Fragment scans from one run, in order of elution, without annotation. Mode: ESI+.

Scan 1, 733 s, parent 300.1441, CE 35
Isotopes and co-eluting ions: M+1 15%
120.0974:14.7,
138.1599:100.0,
282.0933:5.5

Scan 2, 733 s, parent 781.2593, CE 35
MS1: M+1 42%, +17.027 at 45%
285.1056:24.5,
398.0253:18.2,
411.3242:41.7,
697.8382:100.0,
719.5978:16.3,
735.1006:29.9,
748.0469:29.4,
751.2855:30.8,
763.3698:67.4,
773.9052:66.3

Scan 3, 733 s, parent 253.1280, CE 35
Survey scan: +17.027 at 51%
127.0779:13.9,
145.0724:35.4,
163.0697:100.0,
197.1780:14.5,
199.1257:16.7,
207.0821:33.5,
208.1989:31.6,
216.9250:28.9,
221.1215:22.5,
234.9718:43.1

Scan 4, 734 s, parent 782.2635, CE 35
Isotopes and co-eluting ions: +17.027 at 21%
536.1299:28.1,
556.2647:30.3,
614.4460:29.7,
627.1719:21.0,
659.0203:25.8,
668.7404:16.9,
714.8405:29.3,
746.3467:100.0,
751.2407:28.3,
764.0192:29.2

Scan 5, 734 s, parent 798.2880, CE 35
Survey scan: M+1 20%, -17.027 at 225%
245.1701:30.9,
328.3701:64.3,
576.1234:36.2,
627.3755:64.8,
648.6099:68.7,
689.7252:56.4,
753.8868:87.2,
760.2912:31.6,
780.2744:100.0,
785.6727:93.6

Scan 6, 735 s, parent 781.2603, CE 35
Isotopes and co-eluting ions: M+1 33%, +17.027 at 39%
298.2624:18.8,
364.7496:34.5,
366.1434:22.3,
509.2073:22.2,
627.6562:48.2,
731.2495:49.9,
735.3248:21.4,
744.6920:35.2,
762.3436:26.5,
763.2995:100.0

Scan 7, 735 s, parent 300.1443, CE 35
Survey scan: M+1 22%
120.1114:14.2,
138.0780:100.0,
282.0251:24.4

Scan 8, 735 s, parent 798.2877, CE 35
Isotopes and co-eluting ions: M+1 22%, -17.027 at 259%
245.2226:48.8,
510.4230:40.6,
528.3307:87.3,
535.8911:100.0,
583.1179:56.0,
585.5214:63.2,
666.4173:73.9,
756.2219:75.4,
776.8456:59.4,
780.2505:71.5

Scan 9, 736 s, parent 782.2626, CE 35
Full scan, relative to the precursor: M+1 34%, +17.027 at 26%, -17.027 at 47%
229.2504:31.0,
323.0184:33.7,
553.3824:31.0,
556.2197:100.0,
591.0595:33.4,
649.2468:42.6,
745.1098:33.9,
759.4179:37.2,
763.7192:75.0,
764.5427:58.0

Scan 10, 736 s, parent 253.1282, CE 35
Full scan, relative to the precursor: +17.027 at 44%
126.9613:18.8,
145.0032:43.8,
163.0427:100.0,
198.9967:23.8,
207.0600:44.0,
208.1615:33.9,
217.0806:34.7,
221.0919:19.9,
235.0877:45.1,
237.0218:15.7

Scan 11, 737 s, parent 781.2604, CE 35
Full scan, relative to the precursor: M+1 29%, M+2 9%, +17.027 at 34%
253.1021:53.8,
365.2384:64.4,
404.4304:26.1,
537.2964:76.2,
618.8527:100.0,
690.4070:44.6,
697.4326:27.6,
718.9418:59.8,
762.6891:46.1,
765.3032:40.4

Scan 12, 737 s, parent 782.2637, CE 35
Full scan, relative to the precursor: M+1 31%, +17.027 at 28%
323.0685:50.3,
328.1313:33.0,
536.1772:30.6,
556.2391:72.8,
601.1223:42.7,
697.8900:34.8,
698.5850:42.3,
708.3148:47.5,
746.3197:55.0,
764.1617:100.0

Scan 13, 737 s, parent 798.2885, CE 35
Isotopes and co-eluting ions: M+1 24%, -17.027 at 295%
535.9459:21.9,
586.3293:33.7,
605.7396:21.2,
608.3583:100.0,
616.2667:59.5,
651.2748:21.3,
652.1764:22.5,
730.7982:42.9,
761.9621:77.9,
780.1401:70.7

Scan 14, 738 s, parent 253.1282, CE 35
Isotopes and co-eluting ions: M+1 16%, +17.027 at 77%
127.1305:16.7,
145.0826:39.3,
162.9993:100.0,
197.1022:13.7,
199.0099:23.0,
207.0204:25.2,
208.0616:28.9,
217.0342:28.5,
235.0582:28.0,
237.0332:22.9

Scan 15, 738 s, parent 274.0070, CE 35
186.0740:28.7,
208.1948:21.4,
210.1751:10.9,
228.0119:63.8,
232.2117:16.3,
233.0174:100.0,
246.1481:16.3,
250.8790:26.0,
255.8866:81.9,
264.7895:16.8

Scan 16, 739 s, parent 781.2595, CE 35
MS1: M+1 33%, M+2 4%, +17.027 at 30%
327.0314:62.5,
580.5224:26.0,
631.0263:57.3,
646.3834:29.3,
698.3233:77.2,
714.8952:100.0,
743.2327:28.2,
745.3632:26.6,
762.8933:57.9,
763.6407:37.8

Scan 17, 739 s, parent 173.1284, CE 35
99.0813:5.1,
117.0678:12.1,
127.0519:9.7,
131.9917:100.0,
143.0614:11.8,
145.0407:16.6,
153.0414:10.0,
155.0109:29.8,
156.0382:7.7,
163.8477:10.9

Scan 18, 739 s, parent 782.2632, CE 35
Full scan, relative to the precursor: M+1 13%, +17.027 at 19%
465.2474:15.4,
518.7520:14.7,
537.1561:34.4,
600.8526:65.2,
663.8579:26.9,
708.5895:43.4,
716.4149:33.5,
722.5129:20.8,
759.8483:26.2,
763.7923:100.0

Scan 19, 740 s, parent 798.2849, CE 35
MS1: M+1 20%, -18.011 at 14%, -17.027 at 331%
266.2931:34.7,
572.5237:40.6,
585.3329:45.7,
619.5213:26.6,
636.2014:42.3,
651.1224:38.4,
653.5569:100.0,
667.0032:85.9,
676.0432:32.2,
767.5018:94.0

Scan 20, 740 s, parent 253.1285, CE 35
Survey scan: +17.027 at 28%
126.9447:17.8,
145.0330:36.2,
162.9543:100.0,
198.9847:19.6,
207.0410:25.1,
208.2097:32.3,
217.0794:30.9,
221.1516:12.9,
235.0929:25.3,
237.0178:23.8

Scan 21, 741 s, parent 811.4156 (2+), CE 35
666.1385:14.1,
680.1083:47.0,
681.0939:10.0,
722.3692:7.8,
736.6006:100.0,
737.6221:19.0,
787.8569:10.8,
788.5934:10.3,
1164.5342:16.4,
1165.5425:10.7

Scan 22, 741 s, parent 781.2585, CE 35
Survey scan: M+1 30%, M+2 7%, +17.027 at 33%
285.0129:31.1,
289.0565:31.0,
307.1374:24.3,
314.8116:35.6,
486.3004:26.5,
651.1297:33.8,
697.4550:49.8,
698.2928:52.5,
762.3120:100.0,
763.2604:87.5

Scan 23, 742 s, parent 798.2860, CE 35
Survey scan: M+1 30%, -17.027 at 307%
327.9892:51.3,
447.1441:43.9,
472.1616:77.5,
587.2899:32.2,
630.9049:46.9,
648.6984:100.0,
652.2830:47.5,
714.7305:42.3,
719.9437:77.3,
782.2631:24.2

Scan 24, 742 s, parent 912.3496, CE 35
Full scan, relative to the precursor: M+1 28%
284.9256:26.0,
306.9692:20.4,
325.1457:29.1,
364.6987:59.9,
441.1778:19.0,
456.9257:33.5,
458.7415:40.6,
516.6815:40.8,
648.7369:100.0,
780.7745:29.1

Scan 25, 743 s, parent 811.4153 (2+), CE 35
665.9326:9.6,
679.8745:30.1,
680.5604:29.5,
722.4822:7.6,
736.6268:100.0,
737.5624:15.1,
788.1079:17.7,
1164.5657:15.7,
1165.5238:8.9,
1221.5969:6.5

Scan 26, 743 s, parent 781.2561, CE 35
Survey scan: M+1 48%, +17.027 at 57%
222.1096:72.2,
365.1772:53.2,
366.6957:68.3,
580.9930:100.0,
600.0397:72.6,
605.4993:56.9,
626.1332:70.8,
685.3037:51.0,
729.5684:41.7,
763.4061:97.9

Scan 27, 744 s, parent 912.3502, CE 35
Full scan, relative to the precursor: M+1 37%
284.8918:50.3,
306.7617:21.7,
325.1470:50.7,
365.0142:51.2,
441.0283:20.0,
458.9373:40.0,
516.4915:50.5,
630.9959:59.0,
648.7570:100.0,
780.9373:18.8

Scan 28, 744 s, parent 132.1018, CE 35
86.0902:100.0

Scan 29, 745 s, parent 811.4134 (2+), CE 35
665.8418:13.0,
680.1378:83.1,
722.6360:19.3,
736.3646:97.3,
737.0569:100.0,
788.0871:30.0,
793.1494:13.9,
1164.5760:26.8,
1165.5610:18.1,
1221.6146:14.8

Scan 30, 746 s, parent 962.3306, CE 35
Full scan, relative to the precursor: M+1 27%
285.0113:29.0,
307.0111:35.0,
325.0883:100.0,
364.9250:92.0,
456.9910:40.2,
458.7089:55.4,
516.3223:35.8,
648.8087:50.3,
678.1011:33.8,
810.0758:55.5

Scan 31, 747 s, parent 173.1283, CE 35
127.0676:11.8,
129.0769:13.0,
130.9469:28.3,
132.0129:100.0,
142.9595:4.5,
145.0665:34.4,
152.1317:14.1,
155.0405:39.7,
156.1284:4.6

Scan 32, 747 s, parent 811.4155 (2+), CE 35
666.1636:19.2,
680.1365:87.3,
681.0860:14.1,
722.6296:23.6,
736.3742:97.3,
737.1100:100.0,
788.0923:28.2,
1065.5758:12.3,
1164.5436:24.9,
1165.5338:18.3

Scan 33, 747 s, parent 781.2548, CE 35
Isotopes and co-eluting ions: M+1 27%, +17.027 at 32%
325.1295:27.3,
441.2200:42.2,
471.1628:35.0,
511.3141:32.3,
588.9474:38.2,
599.9533:28.3,
630.0009:100.0,
631.2033:27.4,
635.3943:52.9,
707.8928:53.9

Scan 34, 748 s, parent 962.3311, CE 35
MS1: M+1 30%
284.8726:48.4,
306.8277:25.6,
325.0539:64.5,
364.8320:73.9,
457.0825:40.2,
458.8357:63.5,
631.0953:30.8,
648.6901:100.0,
810.0708:63.3,
811.1940:33.3

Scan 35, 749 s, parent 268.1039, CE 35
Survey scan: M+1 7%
136.0472:100.0

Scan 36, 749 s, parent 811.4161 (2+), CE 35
666.0988:12.7,
679.8511:32.0,
680.5602:28.3,
723.1116:8.7,
736.6175:100.0,
737.4732:17.1,
787.8394:11.4,
788.5896:10.9,
1164.6140:17.2,
1165.5786:10.4

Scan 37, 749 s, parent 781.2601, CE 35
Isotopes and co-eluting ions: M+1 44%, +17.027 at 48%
255.0252:59.1,
260.8261:44.4,
342.9847:59.0,
508.5572:46.6,
630.3632:94.5,
631.3474:69.1,
697.3440:45.0,
728.6293:64.6,
737.4600:51.8,
763.4760:100.0

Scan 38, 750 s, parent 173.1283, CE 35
99.0358:4.3,
127.0651:12.5,
129.0905:6.1,
132.0026:100.0,
143.1366:5.8,
145.1352:26.2,
153.1875:9.9,
155.0749:42.6,
156.1219:8.9,
161.9098:6.5

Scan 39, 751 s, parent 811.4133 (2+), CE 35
665.7825:8.3,
680.0956:50.0,
681.1154:10.0,
722.6443:14.6,
736.5766:100.0,
737.4943:19.8,
788.1837:17.6,
801.7379:9.1,
1164.5745:18.0,
1165.6121:11.2

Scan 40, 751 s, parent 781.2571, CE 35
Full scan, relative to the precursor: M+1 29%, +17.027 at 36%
255.2337:28.3,
323.2086:21.4,
325.1392:28.2,
327.2267:22.2,
365.1193:100.0,
447.2498:19.8,
627.9822:36.5,
628.8542:34.7,
697.4146:22.6,
762.7260:23.0

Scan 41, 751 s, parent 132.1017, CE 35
86.0810:100.0

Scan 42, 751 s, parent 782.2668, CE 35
284.9287:81.6,
300.3111:35.1,
307.1339:43.8,
328.1469:35.9,
342.9495:39.4,
365.1743:80.6,
472.3732:42.4,
556.3672:100.0,
733.7047:61.8,
764.0250:81.6

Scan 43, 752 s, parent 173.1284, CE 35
117.0459:6.4,
127.1396:5.5,
129.0521:7.7,
132.0049:100.0,
143.1165:4.3,
145.0257:13.4,
152.1731:51.6,
155.0566:32.2,
156.1494:5.6,
160.8341:16.9

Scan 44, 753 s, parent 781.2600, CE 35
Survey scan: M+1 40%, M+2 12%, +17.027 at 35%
255.2647:33.2,
284.8874:49.6,
306.7525:63.7,
325.1187:100.0,
326.0167:81.4,
326.7812:56.2,
342.7448:38.4,
364.8950:65.3,
628.1165:45.2,
629.2455:38.4

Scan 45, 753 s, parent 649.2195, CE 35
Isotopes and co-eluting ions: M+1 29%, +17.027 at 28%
325.1406:69.7,
439.4806:40.9,
446.4184:62.6,
498.3775:43.6,
503.3202:37.9,
516.5518:70.6,
547.4103:52.3,
616.6329:98.3,
631.4232:100.0,
632.6687:34.9

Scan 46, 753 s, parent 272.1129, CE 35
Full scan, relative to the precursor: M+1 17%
110.1030:100.0,
134.1041:19.9,
146.0699:3.2,
152.0764:11.8,
176.1202:8.5,
218.0419:8.5,
236.0840:16.7,
254.0640:98.5

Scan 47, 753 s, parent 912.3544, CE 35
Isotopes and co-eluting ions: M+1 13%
285.0744:13.2,
309.1141:12.9,
325.0843:68.8,
456.9921:25.0,
458.8852:30.6,
516.3800:17.4,
517.0297:31.7,
630.5555:16.4,
648.8514:100.0,
780.8203:13.0

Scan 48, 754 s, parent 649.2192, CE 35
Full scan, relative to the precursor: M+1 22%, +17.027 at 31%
255.1148:10.7,
309.2878:9.1,
324.8488:16.3,
364.8359:10.6,
376.6818:10.3,
456.7761:15.1,
458.9042:13.5,
496.3109:9.4,
518.2058:9.8,
631.0773:100.0

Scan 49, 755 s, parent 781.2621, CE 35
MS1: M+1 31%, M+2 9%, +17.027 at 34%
255.0083:34.6,
284.9171:27.4,
306.8825:36.9,
324.9709:100.0,
457.0001:54.4,
458.3482:29.8,
459.4423:35.2,
496.5782:24.4,
498.8973:27.6,
763.1375:55.9

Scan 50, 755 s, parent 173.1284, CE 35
117.0648:14.2,
127.0821:12.0,
132.0490:100.0,
141.1520:5.7,
143.0784:5.2,
145.0758:24.4,
153.0939:11.8,
155.0971:34.4,
156.1587:5.1,
161.1967:23.0

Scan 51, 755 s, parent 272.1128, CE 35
110.1451:79.4,
134.1102:23.1,
152.1450:12.0,
176.1161:11.9,
200.0799:4.5,
218.1661:10.2,
236.1933:15.5,
254.1285:100.0

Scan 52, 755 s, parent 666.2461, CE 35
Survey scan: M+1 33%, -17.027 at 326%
284.9615:19.3,
458.4211:21.0,
459.1528:11.0,
474.6907:12.3,
496.4402:11.2,
516.8755:26.6,
630.7708:13.8,
648.1016:40.3,
648.8603:100.0,
651.1777:12.7

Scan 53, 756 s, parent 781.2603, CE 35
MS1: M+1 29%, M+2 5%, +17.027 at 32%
255.1047:67.0,
284.8841:60.6,
307.1174:100.0,
325.2659:50.6,
326.3046:35.9,
326.9632:45.2,
365.0074:98.4,
457.0267:58.0,
628.2427:34.2,
629.3666:57.2

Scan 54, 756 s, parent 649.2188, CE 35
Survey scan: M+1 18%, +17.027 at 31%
285.1525:39.6,
325.2540:34.9,
326.9938:32.3,
384.9988:85.6,
458.7514:80.0,
564.9127:31.7,
613.1224:43.3,
630.6740:33.9,
632.7401:100.0,
637.7192:59.1

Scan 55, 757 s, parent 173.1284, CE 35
59.0551:5.6,
117.1075:10.6,
127.0832:13.4,
129.0858:5.1,
131.9683:100.0,
143.1181:4.9,
145.1626:13.7,
149.9148:7.8,
153.1288:4.5,
155.0554:31.1

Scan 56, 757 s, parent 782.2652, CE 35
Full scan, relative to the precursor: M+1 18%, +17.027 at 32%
254.9653:28.7,
328.3943:28.1,
366.2891:19.4,
516.3918:24.7,
536.3635:26.6,
553.3696:26.8,
556.4102:100.0,
746.2925:18.9,
759.9860:36.5,
764.0640:48.5

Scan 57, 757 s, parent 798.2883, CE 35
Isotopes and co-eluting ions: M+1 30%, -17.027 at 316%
337.2385:86.5,
378.1429:100.0,
571.5928:41.6,
636.3048:25.9,
669.5650:62.9,
692.3757:22.9,
733.8666:54.2,
746.3233:35.1,
765.3920:73.3,
779.9452:77.8

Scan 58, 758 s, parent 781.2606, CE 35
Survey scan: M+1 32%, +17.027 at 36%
284.3138:68.1,
285.0093:69.5,
307.2100:53.1,
309.3231:34.9,
324.9786:78.2,
327.3221:40.2,
387.8974:40.0,
490.9524:47.7,
619.4371:34.4,
771.8890:100.0

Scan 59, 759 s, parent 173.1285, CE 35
127.1018:11.2,
131.1195:25.6,
131.9857:100.0,
143.0011:6.0,
145.1103:16.3,
150.0790:8.4,
153.1560:10.8,
155.0945:31.5,
156.1115:4.8,
160.8255:14.4

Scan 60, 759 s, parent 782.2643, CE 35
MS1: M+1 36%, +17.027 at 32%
458.2646:47.2,
554.2858:56.8,
556.2445:96.7,
649.4066:50.4,
750.7408:67.0,
760.3397:45.9,
761.1624:100.0,
764.0867:48.6,
766.4052:66.0,
767.2070:44.6

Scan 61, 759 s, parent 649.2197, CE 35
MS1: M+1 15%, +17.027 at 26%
189.2048:21.9,
319.1487:30.5,
326.8808:27.5,
340.0140:38.1,
365.8823:21.2,
385.3053:83.1,
427.0002:24.6,
457.2797:30.3,
468.8111:75.7,
631.0844:100.0

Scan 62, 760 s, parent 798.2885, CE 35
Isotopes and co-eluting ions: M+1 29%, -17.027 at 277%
422.7338:55.1,
446.4082:92.8,
475.2330:69.2,
536.1148:50.8,
610.3156:51.4,
655.4303:55.6,
708.3266:54.0,
732.2228:80.2,
752.9476:65.7,
771.3215:100.0

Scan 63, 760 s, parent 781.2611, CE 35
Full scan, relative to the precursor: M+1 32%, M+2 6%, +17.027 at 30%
325.2738:39.4,
444.3012:35.4,
496.1573:42.5,
510.9537:37.3,
697.2001:29.5,
698.2504:49.4,
707.7678:85.9,
719.1954:60.1,
762.8635:100.0,
763.4648:43.8

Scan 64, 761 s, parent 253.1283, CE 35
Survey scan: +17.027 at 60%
144.9972:49.1,
162.9813:100.0,
169.0249:14.2,
197.0993:14.2,
199.0140:16.8,
207.1398:17.0,
212.1550:15.2,
216.9885:29.4,
235.0428:31.3,
236.9135:19.4

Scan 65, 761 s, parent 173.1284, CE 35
59.0623:7.0,
117.1592:10.3,
127.1265:9.1,
132.0484:100.0,
142.9234:9.1,
145.1678:15.3,
152.1866:78.5,
153.0770:15.0,
155.1071:39.3,
160.9330:14.3

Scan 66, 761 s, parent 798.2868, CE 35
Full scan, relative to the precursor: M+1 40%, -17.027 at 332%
383.8470:23.3,
499.1823:15.2,
610.1707:12.3,
619.8062:21.6,
648.8497:14.9,
668.1570:26.3,
691.7943:10.4,
738.9842:16.6,
766.3215:51.5,
773.5497:100.0

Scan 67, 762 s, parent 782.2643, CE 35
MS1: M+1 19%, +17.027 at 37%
328.1936:31.6,
530.0734:59.1,
536.0742:43.6,
556.3690:100.0,
590.0639:33.4,
605.1778:24.5,
631.2726:27.1,
698.1108:34.9,
746.4218:36.3,
764.1961:57.7

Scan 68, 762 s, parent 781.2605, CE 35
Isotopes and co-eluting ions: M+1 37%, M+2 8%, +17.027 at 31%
271.1168:39.4,
326.4035:36.6,
362.8953:38.0,
379.0906:62.2,
509.4843:50.4,
517.7656:29.6,
562.2440:41.8,
610.8282:30.2,
698.5440:100.0,
763.4809:58.8

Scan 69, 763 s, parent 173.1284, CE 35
99.0533:5.0,
126.9919:12.6,
130.1704:4.6,
132.0944:100.0,
142.9678:8.5,
145.0896:13.1,
149.9474:4.0,
155.0966:28.2,
156.1857:6.4,
160.8347:14.4

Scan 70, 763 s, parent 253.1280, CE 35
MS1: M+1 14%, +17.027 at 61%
85.0721:13.2,
145.1377:55.3,
162.9672:100.0,
199.0514:18.6,
207.2330:26.8,
208.1861:21.3,
208.9125:14.6,
216.9812:44.6,
235.1038:53.6,
237.0470:29.4

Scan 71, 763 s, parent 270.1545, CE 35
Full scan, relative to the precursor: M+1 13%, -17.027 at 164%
155.1257:24.8,
182.0114:24.6,
203.9871:14.4,
224.0216:21.0,
226.7735:14.4,
228.9461:22.1,
241.9404:42.8,
251.9993:89.9,
253.0067:100.0,
261.2028:68.7

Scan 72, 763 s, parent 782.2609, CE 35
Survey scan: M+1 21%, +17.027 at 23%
395.1990:23.5,
435.3544:18.3,
529.9838:53.0,
536.2031:19.9,
556.4562:100.0,
589.8888:36.6,
717.6942:29.6,
727.6916:21.7,
755.4489:17.7,
764.2722:39.6

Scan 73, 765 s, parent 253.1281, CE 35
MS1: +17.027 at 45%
145.0665:42.1,
163.0936:100.0,
169.0235:16.2,
198.9724:17.4,
207.0623:14.1,
208.1987:25.0,
216.8466:21.8,
225.1924:14.6,
235.1418:31.0,
237.0071:30.0

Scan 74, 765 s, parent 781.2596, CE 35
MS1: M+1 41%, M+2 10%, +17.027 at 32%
284.9182:78.7,
309.9618:37.3,
324.8743:60.7,
343.1243:44.6,
365.2556:66.3,
457.1661:65.2,
516.3826:74.1,
553.3488:43.4,
745.9657:49.4,
763.1130:100.0

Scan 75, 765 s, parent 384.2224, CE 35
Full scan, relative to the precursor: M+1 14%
218.0523:10.9,
246.1050:9.1,
253.0722:25.3,
255.0604:9.9,
263.0627:35.2,
264.1642:67.8,
348.2263:18.4,
349.2011:9.0,
365.1701:36.1,
366.1695:100.0

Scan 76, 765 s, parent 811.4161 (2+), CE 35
666.1419:21.6,
680.1530:80.0,
722.6622:22.7,
736.3641:100.0,
737.0622:95.6,
787.8749:17.4,
788.5093:14.1,
793.4578:15.4,
1164.5629:25.6,
1165.6024:16.6

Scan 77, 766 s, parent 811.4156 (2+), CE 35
666.0765:13.2,
679.8821:28.8,
680.5261:25.2,
722.6562:13.0,
736.5770:100.0,
737.5700:15.9,
787.9034:9.9,
788.5848:10.9,
1164.6068:17.6,
1165.5901:9.7

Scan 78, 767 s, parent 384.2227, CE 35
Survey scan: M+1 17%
217.0715:14.1,
221.1829:10.9,
222.1275:10.8,
253.1558:28.6,
255.1334:8.8,
263.1046:61.2,
264.1086:41.1,
347.2674:17.4,
365.1510:81.0,
366.1515:100.0

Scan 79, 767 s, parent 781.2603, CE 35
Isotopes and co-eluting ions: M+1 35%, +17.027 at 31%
255.0312:52.9,
325.2142:64.7,
404.1727:42.9,
457.8156:83.7,
518.8049:40.0,
630.2497:45.4,
638.8724:71.5,
666.5895:45.4,
762.2678:51.9,
769.4710:100.0

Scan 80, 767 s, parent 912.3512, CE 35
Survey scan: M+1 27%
306.7483:54.4,
323.0020:25.1,
324.8975:43.0,
364.7589:100.0,
365.9630:31.1,
438.8372:26.4,
458.8384:34.2,
648.7581:98.5,
760.9128:27.9,
780.1079:27.9

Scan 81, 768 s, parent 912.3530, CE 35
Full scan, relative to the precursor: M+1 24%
284.8553:25.2,
307.0594:37.5,
325.0524:36.2,
326.7952:22.8,
364.7735:100.0,
365.8976:25.6,
458.8616:40.8,
516.5611:28.8,
649.0063:68.5,
780.6258:30.8

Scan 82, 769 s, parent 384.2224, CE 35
132.0818:100.0,
264.2169:3.4,
366.1503:9.8

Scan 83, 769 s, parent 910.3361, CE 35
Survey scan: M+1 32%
264.9344:15.3,
306.9758:38.7,
364.1553:21.2,
364.9480:100.0,
438.7875:28.1,
455.0434:15.4,
496.5612:16.2,
628.2574:35.0,
760.1783:24.7,
778.0226:26.8

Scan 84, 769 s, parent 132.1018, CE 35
86.0702:100.0

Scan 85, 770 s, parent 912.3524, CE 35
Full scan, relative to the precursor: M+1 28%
306.9225:45.8,
325.1727:55.8,
326.9123:41.1,
364.1798:45.7,
364.9899:85.2,
457.0670:44.5,
458.8401:77.0,
516.6086:37.5,
648.6283:100.0,
780.7429:64.4

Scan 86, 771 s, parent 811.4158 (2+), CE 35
666.4528:7.9,
680.0987:53.2,
722.6522:11.4,
736.6104:100.0,
737.4720:18.0,
788.1286:18.7,
793.6880:9.2,
1065.5410:7.8,
1164.5809:17.1,
1165.5939:10.7

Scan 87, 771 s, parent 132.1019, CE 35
86.0998:100.0

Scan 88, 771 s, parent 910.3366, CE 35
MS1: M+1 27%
306.8755:65.6,
364.3244:46.8,
365.0336:100.0,
396.6591:27.1,
402.9207:26.0,
438.6910:24.0,
454.4501:25.4,
496.5519:32.1,
628.3123:60.9,
760.0514:42.0

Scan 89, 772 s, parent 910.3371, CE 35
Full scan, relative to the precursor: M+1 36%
284.9433:25.9,
306.8676:53.7,
325.1610:44.7,
365.0812:100.0,
438.8642:22.6,
457.1554:22.7,
458.7692:46.2,
496.4380:38.8,
516.5468:21.1,
648.8203:98.7

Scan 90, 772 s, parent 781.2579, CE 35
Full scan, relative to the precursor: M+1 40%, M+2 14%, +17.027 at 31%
229.1645:40.9,
322.9999:24.0,
326.9579:36.3,
590.0275:25.4,
620.1429:27.7,
631.2918:23.4,
680.5203:22.8,
697.5756:100.0,
762.5817:32.9,
763.6269:46.5

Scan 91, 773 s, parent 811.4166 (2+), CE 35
666.0588:17.2,
680.0802:45.2,
681.0522:10.9,
736.6059:100.0,
737.6353:15.3,
787.8263:7.7,
788.6020:13.6,
793.2355:8.0,
1164.5430:15.2,
1165.5468:11.3

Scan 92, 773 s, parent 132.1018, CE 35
86.1134:100.0

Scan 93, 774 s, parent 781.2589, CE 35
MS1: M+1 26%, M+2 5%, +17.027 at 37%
351.2297:46.0,
434.9883:32.3,
498.5957:34.4,
568.1020:48.8,
629.0262:35.3,
630.2204:83.4,
685.9469:45.2,
697.2842:100.0,
745.1393:46.3,
768.8351:48.4

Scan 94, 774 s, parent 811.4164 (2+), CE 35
666.0765:13.0,
680.0998:50.1,
681.0602:8.2,
736.5842:100.0,
737.4936:20.7,
788.1203:19.4,
793.2967:8.3,
1065.5195:8.5,
1164.5437:16.5,
1165.5245:10.5

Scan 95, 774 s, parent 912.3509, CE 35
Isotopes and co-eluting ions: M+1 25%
285.0384:72.9,
307.3124:44.1,
308.9693:42.6,
324.9828:100.0,
365.8385:46.3,
417.1163:51.9,
516.7069:79.4,
648.5777:60.0,
780.7048:45.7,
784.5724:50.4

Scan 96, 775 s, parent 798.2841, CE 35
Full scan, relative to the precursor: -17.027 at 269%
362.7155:53.9,
441.0377:31.7,
457.0576:29.3,
497.1064:100.0,
562.2871:47.4,
656.9294:59.4,
666.1693:37.8,
694.2483:43.9,
761.4669:42.8,
780.1196:71.0

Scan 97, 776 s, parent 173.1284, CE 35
117.1427:7.1,
126.9586:8.8,
131.1092:19.5,
132.0596:100.0,
142.9267:7.4,
145.0802:12.9,
153.1716:5.3,
154.9885:29.8,
160.9361:17.0,
163.8549:8.7

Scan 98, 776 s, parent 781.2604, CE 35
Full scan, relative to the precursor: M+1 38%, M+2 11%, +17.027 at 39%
436.2424:44.1,
495.1013:45.0,
501.2522:47.0,
516.9606:96.1,
523.0531:53.2,
529.1461:56.9,
648.7963:66.3,
649.9713:55.7,
697.4747:100.0,
698.5738:66.9

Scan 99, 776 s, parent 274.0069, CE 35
186.0280:11.6,
202.7924:17.4,
210.2438:21.9,
217.1234:12.0,
227.9263:68.8,
233.0487:28.5,
244.1100:45.8,
246.0657:32.8,
255.0075:16.0,
256.1432:100.0

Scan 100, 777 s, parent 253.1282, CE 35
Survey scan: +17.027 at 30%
90.9707:22.4,
145.0400:44.3,
162.9483:100.0,
169.1120:15.4,
199.0368:34.5,
207.1406:26.3,
208.1390:27.0,
217.1656:24.9,
235.0905:22.0,
243.9487:17.8

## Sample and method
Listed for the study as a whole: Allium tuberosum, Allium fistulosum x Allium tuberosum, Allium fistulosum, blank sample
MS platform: LTQ-FT (Thermo Fisher Scientific)
Run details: cultivar: Kinumidori; tissue: leaf; organism: Allium tuberosum
Dataset: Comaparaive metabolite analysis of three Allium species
